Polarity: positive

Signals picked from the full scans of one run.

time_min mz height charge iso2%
17.07 697.643 4.8e1 - -
17.07 491.435 1.7e1 - -
17.08 558.492 6.6e1 - -
17.08 680.693 6.0e1 - -
17.08 714.677 5.7e1 - -
17.08 601.527 5.5e1 - -
17.08 506.465 5.2e1 - -
17.08 702.866 4.5e1 - -
17.08 598.515 4.4e1 - -
17.08 744.733 4.3e1 - -
17.08 770.856 3.5e1 - -
17.08 667.572 3.0e1 - -
17.09 613.542 4.6e1 - -
17.09 703.676 4.4e1 - -
17.09 480.446 3.8e1 - -
17.09 493.446 2.7e1 - -
17.09 313.237 2.0e1 - -
17.10 629.564 7.1e1 - -
17.10 546.496 6.6e1 - -
17.10 724.675 4.6e1 - -
17.10 542.557 4.5e1 - -
17.10 694.712 4.5e1 - -
17.10 511.503 4.0e1 - -
17.10 605.892 3.0e1 - -
17.10 304.971 1.5e1 - -
17.11 670.608 7.2e1 - -
17.11 512.513 6.9e1 - -
17.11 566.891 6.2e1 - -
17.11 712.658 5.0e1 - -
17.11 732.713 4.3e1 - -
17.11 800.778 2.0e1 - -
17.11 477.418 1.9e1 - -
17.12 572.516 5.9e1 - -
17.12 549.511 5.8e1 - -
17.12 537.516 5.6e1 - -
17.12 557.462 4.3e1 - -
17.12 584.496 3.7e1 - -
17.12 519.459 3.3e1 - -
17.12 186.151 3.1e1 - -
17.12 501.405 2.8e1 - -
17.12 440.410 1.6e1 - -
17.12 702.667 6.8e1 - -
17.12 561.506 6.5e1 - -
17.12 469.932 5.1e1 - -
17.12 523.494 5.1e1 - -
17.12 838.823 5.0e1 - -
17.12 494.462 4.4e1 - -
17.12 492.449 3.9e1 - -
17.12 478.428 3.3e1 - -
17.12 736.768 3.1e1 - -
17.12 149.932 2.0e1 - -
17.12 528.421 1.8e1 - -
17.12 197.975 1.7e1 - -
17.12 812.800 1.6e1 - -
17.13 601.538 6.5e1 - -
17.13 700.652 6.4e1 - -
17.13 687.640 6.2e1 - -
17.13 685.626 5.3e1 - -
17.13 518.462 3.9e1 - -
17.13 492.445 3.2e1 - -
17.13 537.913 3.1e1 - -
17.13 466.426 2.9e1 - -
17.13 741.872 2.6e1 - -
17.13 499.508 2.2e1 - -
17.14 556.572 5.5e1 - -
17.14 693.680 5.4e1 - -
17.14 669.598 5.1e1 - -
17.14 544.482 3.8e1 - -
17.14 906.813 3.2e1 - -
17.14 495.467 3.0e1 - -
17.14 497.484 2.6e1 - -
17.15 569.574 4.8e1 - -
17.15 728.703 4.8e1 - -
17.15 742.707 3.8e1 - -
17.15 452.404 2.8e1 - -
17.15 598.819 1.6e1 - -
17.16 510.497 7.2e1 - -
17.16 520.485 6.5e1 - -
17.16 665.666 6.4e1 - -
17.16 634.865 6.1e1 - -
17.16 651.655 6.0e1 - -
17.16 699.637 4.9e1 - -
17.16 938.761 2.3e1 - -
17.16 149.935 2.0e1 - -
17.17 625.627 6.9e1 - -
17.17 671.616 6.7e1 - -
17.17 706.703 6.6e1 - -
17.17 570.484 4.2e1 - -
17.17 740.705 3.4e1 - -
17.17 313.242 2.1e1 - -
17.17 909.766 1.8e1 - -
17.17 549.503 6.8e1 - -
17.17 657.590 6.5e1 - -
17.17 535.491 5.7e1 - -
17.17 715.664 4.7e1 - -
17.17 482.467 4.5e1 - -
17.17 441.303 4.5e1 - -
17.17 802.794 3.9e1 - -
17.17 480.450 3.9e1 - -
17.17 530.830 3.6e1 - -
